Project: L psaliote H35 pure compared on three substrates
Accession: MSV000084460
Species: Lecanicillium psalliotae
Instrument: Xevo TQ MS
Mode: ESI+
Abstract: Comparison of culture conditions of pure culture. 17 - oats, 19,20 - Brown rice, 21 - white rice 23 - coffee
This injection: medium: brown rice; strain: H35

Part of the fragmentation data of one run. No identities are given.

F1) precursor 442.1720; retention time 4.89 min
[
• 378.2638;100
• 336.2530;88
• 400.2674;76
• 382.2565;54
• 354.2653;51
• 379.2654;31
• 294.2430;30
• 364.2484;28
• 424.2721;27
• 276.2336;23
• 318.2421;19
• 396.2738;18
• 383.2608;18
• 337.2564;16
]

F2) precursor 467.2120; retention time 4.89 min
[
• 451.1710;100
• 467.2151;49
• 357.1330;34
• 380.1151;30
• 451.2012;29
• 325.0593;29
• 424.1802;27
• 449.1590;25
• 289.1483;24
• 382.1248;23
• 412.1430;22
• 423.1829;21
• 436.1846;20
• 452.1800;19
]

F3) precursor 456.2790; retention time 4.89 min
[
• 442.2813;100
• 439.1419;60
• 425.1915;49
• 354.2638;40
• 343.0437;38
• 378.2636;35
• 375.1228;34
• 332.2595;31
• 418.2824;30
• 396.2746;30
• 440.3018;30
• 400.2704;29
• 382.2515;27
• 357.0813;27
]

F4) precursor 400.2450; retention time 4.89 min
[
• 382.2579;100
• 336.2534;74
• 318.0597;66
• 354.2651;64
• 294.2425;48
• 312.2543;35
• 290.0632;30
• 358.2558;28
• 383.2585;27
• 319.0653;20
• 337.2564;20
• 364.2489;19
• 318.2451;17
• 276.2330;17
]

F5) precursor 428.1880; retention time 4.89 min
[
• 410.1377;100
• 386.1887;86
• 400.2176;79
• 258.0508;76
• 332.1497;73
• 411.1524;68
• 313.1115;64
• 286.0385;63
• 396.1152;61
• 409.1518;59
• 354.1364;58
• 411.0190;58
• 330.0664;57
• 409.1252;57
]

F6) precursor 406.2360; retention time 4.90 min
[
• 389.1358;100
• 351.1078;95
• 390.1346;60
• 348.0858;52
• 391.1864;49
• 350.1043;38
• 364.1164;32
• 361.1452;31
• 306.0789;30
• 366.1309;30
• 365.0953;30
• 377.0772;28
• 304.0873;26
• 265.0883;26
]

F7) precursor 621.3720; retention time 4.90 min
[
• 343.2372;100
• 507.2692;58
• 490.2371;43
• 603.3289;38
• 424.0737;38
• 254.1379;28
• 604.3296;28
• 427.0831;28
• 472.2322;27
• 531.0576;23
• 585.3069;23
• 344.2518;22
• 489.2644;20
• 589.2626;20
]

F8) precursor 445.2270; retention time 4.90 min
[
• 380.2681;100
• 338.2602;71
• 402.2742;65
• 384.2635;47
• 445.2230;45
• 386.2854;44
• 368.2762;41
• 428.3007;40
• 340.2845;39
• 400.3062;39
• 356.2669;38
• 322.2753;37
• 426.2825;36
• 336.2483;32
]

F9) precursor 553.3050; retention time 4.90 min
[
• 363.1887;100
• 553.3019;95
• 384.1258;39
• 521.1261;37
• 537.2570;36
• 424.1319;33
• 454.1949;32
• 478.3464;31
• 535.2819;28
• 397.1880;28
• 536.2374;28
• 534.1364;27
• 378.1633;27
• 508.2712;25
]

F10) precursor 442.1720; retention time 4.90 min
[
• 378.2645;100
• 336.2534;84
• 400.2696;81
• 382.2595;49
• 354.2641;48
• 424.2679;36
• 379.2662;24
• 318.2422;22
• 294.2430;21
• 337.2562;19
• 364.2483;17
• 401.2712;17
• 396.2741;16
• 276.2307;15
]

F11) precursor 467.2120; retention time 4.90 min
[
• 325.0571;100
• 380.1137;46
• 412.1353;44
• 382.1273;42
• 436.1766;42
• 451.1730;31
• 381.1173;29
• 467.2155;28
• 324.0518;28
• 397.1187;21
• 438.1885;20
• 342.0622;18
• 452.1968;15
• 326.0604;13
]

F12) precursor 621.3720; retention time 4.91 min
[
• 603.3358;100
• 507.2701;88
• 343.2359;77
• 490.2458;65
• 621.3783;55
• 472.2333;50
• 427.0864;47
• 543.1701;42
• 454.0712;42
• 486.2219;39
• 570.2599;37
• 386.1194;36
• 539.1503;35
• 579.3478;34
]

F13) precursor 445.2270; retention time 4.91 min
[
• 386.2891;100
• 322.2742;88
• 428.2979;76
• 380.2682;72
• 400.3072;68
• 382.2923;68
• 368.2784;65
• 338.2596;62
• 340.2820;55
• 402.2717;52
• 384.2640;47
• 404.2994;32
• 356.2756;31
• 366.2549;29
]

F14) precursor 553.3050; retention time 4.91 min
[
• 363.1935;100
• 250.1041;91
• 535.1612;86
• 489.1337;84
• 537.3130;84
• 316.1860;60
• 508.2678;51
• 154.0863;51
• 194.0760;45
• 318.1330;41
• 524.1675;41
• 437.1252;40
• 326.1772;39
• 86.0988;39
]

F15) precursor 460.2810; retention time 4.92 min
[
• 442.2806;100
• 400.2698;40
• 354.2630;27
• 443.2813;26
• 378.2625;25
• 336.2523;23
• 382.2566;16
• 418.2813;13
• 372.2719;11
• 294.2441;9
• 424.2696;9
• 401.2733;9
• 338.2654;9
• 276.2320;7
]

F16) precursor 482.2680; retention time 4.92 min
[
• 420.2709;100
• 421.2747;25
• 482.2731;24
• 335.2171;16
• 408.1093;7
• 464.2586;5
• 424.2148;3
• 426.1495;3
• 443.1986;3
• 336.2237;3
• 422.1946;3
• 390.0952;3
• 394.2708;2
• 339.1304;2
]

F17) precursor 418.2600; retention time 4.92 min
[
• 372.2722;100
• 400.2650;86
• 354.2614;78
• 232.1677;68
• 336.2534;43
• 312.2526;37
• 294.2389;28
• 358.2586;28
• 401.2685;23
• 373.2754;21
• 404.2966;20
• 340.2444;20
• 233.1735;20
• 355.2615;20
]

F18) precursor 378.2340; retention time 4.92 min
[
• 336.2527;100
• 326.0653;85
• 361.1739;80
• 327.0725;78
• 318.2396;66
• 378.2294;48
• 352.1178;36
• 276.2312;24
• 364.1166;23
• 361.2447;20
• 319.2411;18
• 298.0740;18
• 362.1042;17
• 337.2591;16
]

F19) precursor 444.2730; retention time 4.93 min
[
• 428.2065;100
• 401.2720;85
• 379.2674;84
• 337.2565;68
• 383.2612;59
• 425.2746;53
• 333.1460;39
• 176.0582;38
• 386.2877;36
• 355.2629;35
• 430.2224;32
• 382.2944;31
• 319.2472;30
• 400.2899;29
]

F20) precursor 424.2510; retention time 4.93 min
[
• 326.0665;100
• 340.0728;80
• 351.1136;77
• 406.1289;69
• 408.1445;55
• 394.1216;53
• 328.1549;47
• 407.1450;47
• 297.0662;46
• 368.1497;46
• 338.1008;39
• 352.1117;37
• 320.2504;37
• 344.1555;36
]

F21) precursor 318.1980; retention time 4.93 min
[
• 290.0662;100
• 263.1645;78
• 300.0872;77
• 245.1530;71
• 301.2192;71
• 291.0558;65
• 301.2028;55
• 258.0807;55
• 178.0495;53
• 278.2401;53
• 235.0227;51
• 278.2528;51
• 300.0506;49
• 159.1085;48
]

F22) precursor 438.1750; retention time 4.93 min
[
• 382.1251;100
• 327.0695;42
• 378.2617;32
• 336.2511;27
• 326.0644;26
• 400.2723;25
• 383.1265;20
• 368.1469;17
• 354.2636;17
• 424.2686;13
• 396.1390;13
• 382.2599;11
• 364.1224;11
• 383.1427;10
]

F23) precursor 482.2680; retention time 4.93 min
[
• 420.2707;100
• 357.1697;49
• 421.2724;37
• 466.3322;30
• 465.1168;27
• 314.1112;17
• 373.1251;17
• 315.1247;14
• 421.2174;13
• 333.1809;13
• 467.2142;12
• 466.2032;12
• 329.1798;12
• 335.2168;12
]

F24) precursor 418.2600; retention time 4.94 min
[
• 358.2924;100
• 406.2625;63
• 340.2831;56
• 400.2582;42
• 280.2632;42
• 354.2569;39
• 372.2760;38
• 232.1692;33
• 298.2804;30
• 292.1578;28
• 336.2555;27
• 303.1468;24
• 319.1733;22
• 271.1034;21
]

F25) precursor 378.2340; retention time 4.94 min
[
• 361.1757;100
• 362.1053;33
• 351.1097;31
• 326.0602;29
• 362.1792;28
• 336.2570;23
• 297.0401;23
• 364.1213;20
• 318.2417;17
• 334.0947;16
• 327.0709;16
• 362.2016;16
• 360.1418;15
• 345.0928;14
]

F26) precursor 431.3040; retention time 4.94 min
[
• 374.1196;100
• 327.0841;81
• 333.1781;76
• 391.1630;69
• 415.2866;66
• 386.2879;62
• 413.3221;61
• 309.0823;57
• 414.3014;55
• 326.2662;55
• 315.1125;48
• 303.1580;48
• 328.0906;47
• 401.0781;47
]

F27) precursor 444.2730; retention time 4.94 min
[
• 428.3009;100
• 322.2724;88
• 400.3060;65
• 368.2795;64
• 386.2907;58
• 340.2832;52
• 382.2921;46
• 364.2841;38
• 428.2028;24
• 379.2653;23
• 304.2656;22
• 401.2737;21
• 350.2672;20
• 323.2749;19
]

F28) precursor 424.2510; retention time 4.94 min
[
• 320.2582;100
• 407.0861;91
• 366.2591;86
• 408.0509;81
• 296.2583;73
• 382.2890;67
• 366.2738;63
• 408.1377;60
• 278.2469;59
• 326.0681;59
• 384.2696;55
• 398.2006;52
• 424.2459;48
• 407.1534;48
]

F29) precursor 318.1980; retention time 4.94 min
[
• 290.0751;100
• 278.2457;62
• 301.2119;50
• 290.0570;48
• 235.0220;41
• 303.0399;39
• 291.0746;36
• 301.0663;36
• 272.0531;35
• 300.0439;35
• 220.1330;34
• 189.1265;33
• 178.0488;32
• 302.2179;30
]

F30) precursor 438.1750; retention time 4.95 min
[
• 396.1445;100
• 420.3101;78
• 382.1287;70
• 378.2635;64
• 258.0772;50
• 369.1429;47
• 336.2486;44
• 368.1422;38
• 380.1458;36
• 367.1476;30
• 409.2105;29
• 421.3145;28
• 381.1540;27
• 354.2640;27
]

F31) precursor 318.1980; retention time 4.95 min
[
• 290.0664;100
• 278.2443;96
• 235.0231;59
• 231.1334;54
• 301.2140;42
• 302.1444;36
• 233.0443;35
• 276.1136;34
• 304.1866;33
• 303.0769;33
• 303.1389;31
• 277.1157;31
• 178.0447;30
• 262.1867;30
]

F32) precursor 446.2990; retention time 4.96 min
[
• 400.3056;100
• 382.2945;66
• 428.2977;63
• 386.2895;58
• 322.2741;56
• 340.2853;44
• 368.2791;36
• 401.3093;29
• 428.2003;25
• 383.2961;23
• 364.2844;22
• 341.2845;18
• 340.2708;17
• 296.2575;17
]

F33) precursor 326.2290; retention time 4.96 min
[
• 280.2632;100
• 308.2589;30
• 313.0589;29
• 281.2666;20
• 309.0689;16
• 308.0515;13
• 281.0465;11
• 262.2500;9
• 309.2596;7
• 280.0625;6
• 252.0609;6
• 314.0673;6
• 309.0875;5
• 281.0824;5
]

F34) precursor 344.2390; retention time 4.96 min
[
• 245.1994;100
• 280.2623;61
• 244.1930;56
• 304.0966;51
• 320.0945;48
• 174.1155;43
• 326.2672;33
• 298.2737;32
• 274.1635;22
• 308.2579;18
• 281.2695;15
• 231.1824;15
• 302.2467;15
• 329.0632;13
]

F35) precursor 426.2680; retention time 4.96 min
[
• 320.2584;100
• 366.2649;95
• 278.2478;73
• 384.2735;72
• 367.2636;29
• 296.2571;24
• 321.2609;21
• 385.2786;20
• 279.2509;17
• 382.2939;16
• 306.2435;15
• 322.2700;15
• 324.2537;15
• 280.2609;14
]

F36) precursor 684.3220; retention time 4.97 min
[
• 261.1138;100
• 567.1517;74
• 406.2097;52
• 521.1443;47
• 549.1395;46
• 191.0671;36
• 318.3023;25
• 563.1584;24
• 621.4240;21
• 288.1347;21
• 666.3420;19
• 244.1553;19
• 274.1061;18
• 400.1610;18
]

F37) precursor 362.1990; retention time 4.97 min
[
• 302.0821;100
• 346.1619;74
• 306.0800;68
• 344.2206;67
• 204.1023;57
• 274.0842;56
• 345.2461;56
• 320.2608;53
• 345.2149;52
• 278.2493;52
• 319.2338;51
• 344.0863;48
• 319.2135;46
• 177.0756;43
]

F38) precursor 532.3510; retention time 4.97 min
[
• 500.2278;100
• 361.1627;53
• 501.2200;47
• 454.3154;42
• 502.3898;42
• 514.3301;36
• 500.2471;30
• 472.3305;30
• 221.1069;29
• 277.0745;28
• 504.2484;28
• 477.1989;24
• 468.3229;24
• 495.2942;23
]

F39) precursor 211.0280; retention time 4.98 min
[
• 174.0162;100
• 192.0659;83
• 185.0909;44
• 195.0827;42
• 195.0452;40
• 184.0412;40
• 168.0968;38
• 193.0043;36
• 186.0939;35
• 192.0994;31
• 194.0720;30
• 155.0858;30
• 170.0642;29
• 183.0393;29
]

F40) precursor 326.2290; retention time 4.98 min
[
• 280.2635;100
• 308.2576;19
• 281.2678;14
• 262.2537;7
• 307.2808;6
• 309.2601;4
• 282.2741;3
• 308.2954;3
• 250.2518;3
• 264.2648;2
]

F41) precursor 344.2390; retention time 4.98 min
[
• 280.2629;100
• 326.2715;55
• 298.2752;50
• 281.2667;20
• 327.2763;15
• 245.2026;14
• 308.2584;12
• 262.2520;10
• 299.2763;9
• 320.0985;7
• 344.2368;6
• 245.2295;6
• 250.2572;6
• 174.1156;5
]

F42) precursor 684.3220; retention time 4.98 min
[
• 318.2956;100
• 524.2523;88
• 318.3127;84
• 261.1124;65
• 667.3908;54
• 684.3247;54
• 432.1951;53
• 667.2404;53
• 282.2794;49
• 475.1147;47
• 497.1911;46
• 171.0856;46
• 367.1819;46
• 477.2468;45
]

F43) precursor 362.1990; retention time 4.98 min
[
• 302.0783;100
• 319.2353;92
• 355.2190;89
• 344.2189;74
• 348.1203;73
• 233.1363;64
• 346.2448;63
• 348.0874;61
• 319.2182;59
• 338.1039;59
• 306.0688;58
• 261.1368;58
• 264.1598;57
• 134.0595;57
]

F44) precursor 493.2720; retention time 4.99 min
[
• 493.2670;100
• 478.3548;74
• 236.1479;58
• 369.2651;56
• 334.2011;45
• 243.0910;16
• 243.1030;16
• 369.2803;14
• 360.1818;14
• 327.1250;14
• 217.0837;11
• 240.1336;11
• 131.0743;11
• 265.1085;10
]

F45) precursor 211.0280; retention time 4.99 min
[
• 169.0711;100
• 172.1187;66
• 141.0722;63
• 195.0563;60
• 174.0947;58
• 195.0748;51
• 151.0195;43
• 187.0780;36
• 186.0513;35
• 171.0735;35
• 194.0486;32
• 196.0399;31
• 183.0812;30
• 150.0894;30
]

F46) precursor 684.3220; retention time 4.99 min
[
• 318.3005;100
• 668.3079;55
• 345.2538;52
• 665.4369;48
• 419.2032;47
• 598.3668;46
• 390.1347;43
• 665.2614;42
• 510.5063;41
• 263.1880;40
• 668.2195;40
• 429.1321;38
• 582.3517;36
• 420.0828;36
]

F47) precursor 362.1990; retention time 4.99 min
[
• 344.2117;100
• 272.1522;95
• 344.2249;87
• 319.2254;87
• 199.1365;80
• 346.1016;77
• 305.1552;72
• 314.2122;70
• 232.1354;67
• 111.0783;65
• 336.1494;64
• 295.0906;63
• 270.2773;61
• 320.2356;56
]

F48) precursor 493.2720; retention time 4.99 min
[
• 236.1507;100
• 478.3543;98
• 334.2036;82
• 493.2705;47
• 369.2677;37
• 335.2067;17
• 479.3658;16
• 360.1782;14
• 306.2033;14
• 475.3152;10
• 478.2246;10
• 329.1380;10
• 144.1037;9
• 372.2307;8
]

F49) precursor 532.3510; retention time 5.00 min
[
• 478.2124;100
• 436.1693;91
• 479.2159;91
• 514.3398;88
• 408.1018;79
• 451.2447;76
• 500.2279;75
• 516.2472;74
• 417.1309;66
• 399.1377;65
• 458.1408;65
• 436.2058;63
• 353.1598;61
• 501.2328;60
]

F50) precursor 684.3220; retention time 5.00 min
[
• 318.3013;100
• 261.1107;50
• 567.1501;45
• 452.1792;41
• 191.0665;34
• 513.2611;33
• 257.1113;33
• 618.4007;33
• 84.0572;32
• 456.1526;31
• 622.4049;30
• 390.1462;29
• 301.1357;29
• 669.3456;29
]

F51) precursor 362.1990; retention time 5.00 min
[
• 344.2228;100
• 362.2042;47
• 345.2259;29
• 270.2861;28
• 303.1215;27
• 287.2072;24
• 346.1183;24
• 345.1886;23
• 272.1562;22
• 334.0984;21
• 274.0688;21
• 148.0352;18
• 331.1901;17
• 164.0685;17
]

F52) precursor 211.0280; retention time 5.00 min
[
• 183.0841;100
• 196.0751;89
• 197.0598;83
• 171.1222;78
• 165.0633;74
• 187.1156;74
• 156.0823;72
• 197.1222;68
• 196.0522;68
• 196.0339;66
• 184.0543;58
• 192.0609;56
• 192.0917;56
• 185.0889;56
]

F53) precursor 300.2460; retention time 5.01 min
[
• 282.2794;100
• 270.2790;42
• 283.2830;20
• 264.2684;16
• 254.2838;11
• 271.2806;9
• 252.2673;4
• 240.2687;4
• 265.2679;4
• 255.2884;3
• 284.2852;2
• 238.2530;2
]

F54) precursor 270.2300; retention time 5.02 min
[
• 241.1347;100
• 213.1393;44
• 255.0257;16
• 200.1248;15
• 199.1218;15
• 242.1348;14
• 131.0860;13
• 228.0724;12
• 253.0522;11
• 245.0659;11
• 242.0744;11
• 172.1009;10
• 200.1362;10
• 81.0658;9
]

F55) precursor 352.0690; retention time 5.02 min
[
• 288.0506;100
• 260.0549;77
• 320.0764;67
• 232.0609;50
• 176.0352;22
• 289.0560;19
• 261.0609;17
• 308.2962;17
• 204.0654;13
• 321.0797;12
• 302.0634;11
• 292.0807;10
• 233.0064;9
• 270.0382;7
]

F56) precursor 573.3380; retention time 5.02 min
[
• 421.1976;100
• 477.2605;40
• 403.1863;25
• 422.2001;25
• 428.2073;21
• 517.2540;19
• 276.0870;17
• 332.1490;15
• 318.1339;14
• 262.0717;12
• 478.2626;12
• 459.2515;11
• 360.1436;10
• 304.0821;9
]

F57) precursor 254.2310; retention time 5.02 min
[
• 230.0837;100
• 235.0279;93
• 227.0723;81
• 227.1111;65
• 228.1007;65
• 211.0652;64
• 228.0720;60
• 211.1491;50
• 237.0474;49
• 157.1060;46
• 226.0609;46
• 229.0957;45
• 199.0764;45
• 214.0959;43
]

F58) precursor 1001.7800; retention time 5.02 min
[
• 318.2988;100
• 300.2939;23
• 319.3022;13
• 282.2804;11
• 491.1952;7
• 632.3879;6
• 283.2878;5
• 355.1892;5
• 579.2475;5
• 743.3296;4
• 319.2884;4
• 362.1926;4
• 582.2503;4
• 631.4033;4
]

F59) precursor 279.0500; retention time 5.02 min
[
• 201.0460;100
• 264.2670;38
• 254.2802;18
• 252.2705;15
• 250.1025;12
• 254.0857;11
• 265.2551;11
• 165.0674;10
• 95.0859;10
• 265.0515;10
• 202.0484;10
• 237.1482;9
• 251.0689;9
• 199.0736;8
]

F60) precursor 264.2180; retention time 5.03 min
[
• 249.1247;100
• 249.0578;98
• 178.0772;72
• 248.0938;71
• 235.1101;71
• 237.0584;66
• 212.0889;61
• 239.1136;57
• 194.1065;55
• 207.0808;54
• 166.1446;53
• 179.0883;52
• 236.1318;51
• 245.0509;51
]

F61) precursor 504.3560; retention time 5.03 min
[
• 444.3311;100
• 504.3551;88
• 486.3409;44
• 458.3439;38
• 445.3340;35
• 426.3210;32
• 156.1016;21
• 398.3283;20
• 440.3333;19
• 487.3469;16
• 358.2589;13
• 340.2478;12
• 487.3071;9
• 488.3460;8
]

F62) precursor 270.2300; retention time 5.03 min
[
• 241.1339;100
• 213.1387;38
• 200.1303;36
• 242.1367;12
• 199.1226;8
• 173.1094;5
• 214.1407;4
• 201.1380;4
• 172.1021;4
• 187.1221;3
• 174.1157;2
• 243.1877;2
]

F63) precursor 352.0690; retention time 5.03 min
[
• 288.0489;100
• 260.0552;69
• 306.2796;53
• 320.0760;48
• 204.0631;31
• 308.2943;29
• 232.0598;26
• 334.2706;22
• 324.0713;19
• 300.1799;15
• 336.0934;15
• 296.0563;15
• 281.1181;15
• 335.0972;15
]

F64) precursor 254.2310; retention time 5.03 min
[
• 227.0635;100
• 235.0299;92
• 235.0194;73
• 229.1722;58
• 236.0292;50
• 227.1506;42
• 243.1020;41
• 182.1041;39
• 226.0649;32
• 237.1003;32
• 240.1203;30
• 199.0772;29
• 237.0554;28
• 211.0515;26
]

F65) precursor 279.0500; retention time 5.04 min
[
• 201.0463;100
• 264.2671;14
• 265.2686;13
• 255.1043;12
• 263.0675;11
• 263.1295;11
• 262.1060;11
• 265.0464;11
• 227.0686;9
• 237.0575;8
• 221.0791;8
• 253.0314;8
• 195.1161;7
• 202.0476;7
]

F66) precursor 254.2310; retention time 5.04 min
[
• 235.0227;100
• 227.0750;45
• 240.1261;45
• 238.0841;40
• 236.0243;36
• 239.0597;34
• 171.0787;27
• 240.0964;27
• 151.0403;26
• 230.0826;26
• 239.0411;26
• 214.0574;24
• 187.0399;23
• 229.0438;23
]

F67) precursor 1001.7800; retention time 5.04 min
[
• 318.2999;100
• 300.2871;22
• 631.3887;17
• 131.0830;16
• 397.1367;14
• 631.4172;13
• 282.2800;13
• 632.3947;13
• 985.5841;13
• 847.3970;12
• 519.3463;12
• 407.3006;12
• 895.2369;11
• 892.5325;11
]

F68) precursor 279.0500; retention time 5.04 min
[
• 201.0441;100
• 264.2692;15
• 240.0783;14
• 213.0544;8
• 255.0695;8
• 263.0643;8
• 277.0805;8
• 262.1138;7
• 210.1313;7
• 196.0853;6
• 237.1309;6
• 221.0869;6
• 164.1086;6
• 263.0295;6
]

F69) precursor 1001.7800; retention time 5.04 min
[
• 318.3020;100
• 631.3961;43
• 300.2932;35
• 475.0720;34
• 891.5393;34
• 984.4305;33
• 282.2757;33
• 567.2182;30
• 959.4234;30
• 319.3011;25
• 284.1109;24
• 316.1881;23
• 580.2651;23
• 448.1867;21
]

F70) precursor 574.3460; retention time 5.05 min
[
• 477.2604;100
• 332.1501;67
• 428.2073;43
• 478.2631;42
• 318.1341;32
• 459.2498;22
• 360.1450;19
• 333.1521;17
• 429.2104;16
• 460.2526;9
• 479.2654;9
• 319.1366;8
• 456.2019;7
• 555.3065;5
]

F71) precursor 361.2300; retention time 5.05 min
[
• 245.1980;100
• 246.2052;96
• 175.1182;55
• 289.1859;43
• 174.1147;40
• 272.1524;33
• 304.0838;25
• 244.1933;21
• 230.1746;20
• 342.1309;16
• 273.1607;16
• 343.2367;15
• 345.2483;15
• 247.2053;14
]

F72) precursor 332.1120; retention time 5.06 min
[
• 245.0691;100
• 314.1404;67
• 276.0839;37
• 289.0943;35
• 246.0712;25
• 290.1014;25
• 286.1443;20
• 304.1509;18
• 204.1367;16
• 230.1148;11
• 315.1484;11
• 232.1337;11
• 261.0995;9
• 268.1281;9
]

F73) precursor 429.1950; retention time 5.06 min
[
• 332.1493;100
• 304.0809;83
• 386.1974;82
• 360.1446;80
• 410.1964;72
• 342.1335;70
• 314.1378;42
• 400.2114;42
• 411.1996;30
• 330.1342;29
• 333.1512;29
• 361.1462;26
• 387.1992;25
• 327.1095;23
]

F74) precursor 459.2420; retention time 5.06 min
[
• 318.1342;100
• 459.2465;65
• 332.1498;28
• 319.1363;22
• 398.3241;17
• 414.3203;14
• 414.1334;9
• 432.1422;7
• 316.1532;6
• 289.1385;5
• 440.3303;5
• 441.2393;5
• 333.1487;4
• 368.3136;4
]

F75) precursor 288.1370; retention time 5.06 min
[
• 260.0546;100
• 273.1615;82
• 232.0593;67
• 204.0642;44
• 176.0361;38
• 241.1335;30
• 177.0559;29
• 176.0694;29
• 274.1544;21
• 269.0839;20
• 261.0575;19
• 246.0712;17
• 205.0517;16
• 213.1348;14
]

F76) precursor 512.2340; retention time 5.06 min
[
• 512.2297;100
• 484.2348;13
• 409.1297;8
• 494.3503;5
• 236.1471;4
• 381.1361;4
• 325.0716;4
• 428.1707;3
• 410.1432;3
• 339.0883;2
• 395.1152;2
• 426.1540;2
• 455.1653;2
• 410.1218;2
]

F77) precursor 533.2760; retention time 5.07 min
[
• 471.1207;100
• 518.2481;63
• 402.1524;63
• 514.2484;57
• 450.2070;56
• 429.1610;56
• 515.2412;50
• 403.1271;48
• 478.2048;47
• 374.1545;44
• 504.1652;44
• 274.1060;42
• 514.2719;41
• 401.1600;39
]

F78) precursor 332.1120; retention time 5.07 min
[
• 294.2774;100
• 314.1373;84
• 245.0683;77
• 290.0962;73
• 289.0927;71
• 230.1138;61
• 204.1420;58
• 246.0748;54
• 315.1559;47
• 278.0896;43
• 247.0901;37
• 275.0697;34
• 302.0675;31
• 303.0996;30
]

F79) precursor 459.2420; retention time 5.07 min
[
• 441.3111;100
• 459.2480;77
• 318.1330;64
• 332.1510;38
• 442.3120;36
• 316.1183;28
• 414.1383;18
• 398.3295;17
• 289.1385;13
• 319.1339;13
• 443.2917;13
• 414.3195;12
• 314.1345;12
• 376.1170;11
]

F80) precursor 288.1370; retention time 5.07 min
[
• 260.0558;100
• 232.0594;83
• 176.0317;35
• 204.0655;26
• 261.0630;24
• 176.0702;19
• 270.0415;17
• 148.0406;16
• 233.0455;16
• 221.1219;14
• 273.1505;13
• 205.0530;11
• 274.2582;10
• 261.0945;10
]

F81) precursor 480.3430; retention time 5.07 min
[
• 480.3433;100
• 466.3306;40
• 422.2640;39
• 334.1568;35
• 313.1139;34
• 462.3327;31
• 450.2608;30
• 394.2362;28
• 384.0988;23
• 281.0875;21
• 396.1385;18
• 466.1887;17
• 464.3222;16
• 318.2436;16
]

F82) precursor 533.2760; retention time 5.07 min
[
• 533.2694;100
• 515.2499;70
• 402.1585;50
• 490.2487;36
• 490.1567;34
• 471.1263;31
• 345.2141;27
• 450.2220;27
• 422.1461;27
• 402.2668;26
• 286.1369;25
• 517.2137;24
• 504.1655;24
• 517.2399;23
]

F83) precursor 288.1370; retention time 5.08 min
[
• 260.0556;100
• 232.0597;52
• 204.0650;35
• 176.0689;28
• 274.2480;22
• 233.0605;20
• 270.0396;18
• 148.0757;18
• 273.1620;17
• 152.0714;17
• 176.0311;17
• 261.0540;15
• 234.0496;14
• 274.1445;14
]

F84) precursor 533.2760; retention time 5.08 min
[
• 518.2432;100
• 517.2415;82
• 471.1139;66
• 478.1273;64
• 274.1160;61
• 348.2186;57
• 409.2155;56
• 381.1296;54
• 361.1639;54
• 515.2379;54
• 216.0653;53
• 515.2735;50
• 434.1521;50
• 402.1543;49
]

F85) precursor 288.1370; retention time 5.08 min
[
• 260.0555;100
• 232.0599;86
• 204.0601;49
• 261.0631;41
• 274.2549;33
• 176.0347;32
• 176.0724;29
• 204.0723;26
• 276.1232;16
• 234.0454;15
• 241.1474;14
• 185.0937;12
• 271.0284;12
• 233.0449;12
]

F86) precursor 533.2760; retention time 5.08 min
[
• 277.2048;100
• 517.2396;99
• 471.1080;89
• 293.1377;79
• 443.2881;79
• 374.1565;78
• 515.2433;74
• 517.2193;73
• 261.0959;70
• 312.1522;65
• 179.1225;62
• 517.3049;61
• 365.1713;59
• 286.1434;57
]

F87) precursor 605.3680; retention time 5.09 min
[
• 586.3215;100
• 587.3238;35
• 487.2159;32
• 407.1672;11
• 488.2192;10
• 486.2145;9
• 588.3271;6
• 408.1594;6
• 444.2123;5
• 470.1932;5
• 469.2029;5
• 426.1965;4
• 585.3181;4
• 425.1891;4
]

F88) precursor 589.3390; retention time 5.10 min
[
• 571.3020;100
• 472.2008;73
• 154.0859;70
• 166.0852;63
• 265.1904;60
• 315.1255;59
• 557.2877;55
• 399.1432;43
• 168.1001;40
• 572.2990;35
• 413.1568;34
• 381.1376;27
• 273.1104;25
• 431.1708;24
]

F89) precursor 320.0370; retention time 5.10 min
[
• 288.0500;100
• 260.0557;78
• 232.0604;47
• 264.0655;32
• 261.0595;21
• 204.0631;21
• 176.0328;21
• 289.0580;17
• 233.0602;11
• 270.0384;9
• 265.0715;8
• 148.0762;7
• 303.0369;6
• 301.0207;6
]

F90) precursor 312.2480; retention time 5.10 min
[
• 294.2774;100
• 260.0555;69
• 237.0949;57
• 136.1115;49
• 272.1268;49
• 232.0977;45
• 239.0807;45
• 257.0846;37
• 214.0558;37
• 272.0538;35
• 270.1073;33
• 255.0604;32
• 271.0562;30
• 246.0785;28
]

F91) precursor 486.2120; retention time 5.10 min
[
• 486.2117;100
• 443.2052;26
• 351.1227;23
• 469.1889;14
• 323.1255;12
• 368.1455;12
• 373.1293;11
• 444.2077;10
• 425.1885;9
• 352.1267;8
• 281.0464;6
• 324.1309;5
• 441.1933;5
• 468.2058;5
]
